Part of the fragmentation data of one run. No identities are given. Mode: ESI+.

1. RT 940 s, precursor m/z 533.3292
> 533.2296=6
> 533.2670=12
> 533.3483=100
> 533.4293=4

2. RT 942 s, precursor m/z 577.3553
> 577.2419=6
> 577.2842=10
> 577.3743=100

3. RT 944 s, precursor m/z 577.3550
> 577.2426=6
> 577.2861=12
> 577.3762=100
> 577.4697=3

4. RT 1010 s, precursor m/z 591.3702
> 117.0550=100
> 184.0735=84
> 255.0492=76

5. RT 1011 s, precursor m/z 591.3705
> 184.0737=100

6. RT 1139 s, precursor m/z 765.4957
> 104.1068=83
> 132.1019=41
> 184.0734=100

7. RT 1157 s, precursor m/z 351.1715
> 119.0852=87
> 143.0853=69
> 149.0228=76
> 156.1745=81
> 157.1011=97
> 159.1166=61
> 171.1163=100
> 183.1161=64
> 213.1632=69
> 217.0855=60
> 255.1751=65
> 291.1757=62
> 323.2220=63
> 333.1857=62

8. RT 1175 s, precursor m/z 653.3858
> 121.1011=48
> 149.0964=45
> 184.0739=100
> 205.1230=56
> 381.7607=44
> 547.2495=94
> 593.2969=97

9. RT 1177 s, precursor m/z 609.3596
> 143.0698=45
> 155.0309=92
> 155.0670=54
> 183.0617=44
> 183.0977=44
> 184.0730=50
> 199.0574=100
> 199.0936=62
> 227.0881=40
> 243.0832=55
> 271.1148=59
> 359.1694=55
> 375.1666=37
> 497.2446=47

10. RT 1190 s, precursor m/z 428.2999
> 117.0544=100

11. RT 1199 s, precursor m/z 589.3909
> 421.2043=100

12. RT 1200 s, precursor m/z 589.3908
> 421.2043=100

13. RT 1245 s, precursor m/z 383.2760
> 355.2445=1
> 383.2761=100

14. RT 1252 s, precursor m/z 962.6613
> 73.0646=28
> 87.0439=24
> 145.0858=100
> 184.0731=4

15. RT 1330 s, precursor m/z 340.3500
> 69.0698=18
> 81.0699=15
> 83.0855=20
> 95.0856=21
> 97.1009=28
> 98.1047=19
> 111.1170=15
> 112.1207=15
> 114.0918=21
> 136.1205=19
> 150.1365=14
> 305.3149=18
> 323.3242=24
> 340.3511=100

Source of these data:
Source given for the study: environmental samples
Mass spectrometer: Q Exactive
Preparation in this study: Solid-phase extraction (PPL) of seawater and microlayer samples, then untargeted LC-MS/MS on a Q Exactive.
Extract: solid-phase extraction (PPL)
Setting: seaspray mesocosm
Material: total organic matter
Study: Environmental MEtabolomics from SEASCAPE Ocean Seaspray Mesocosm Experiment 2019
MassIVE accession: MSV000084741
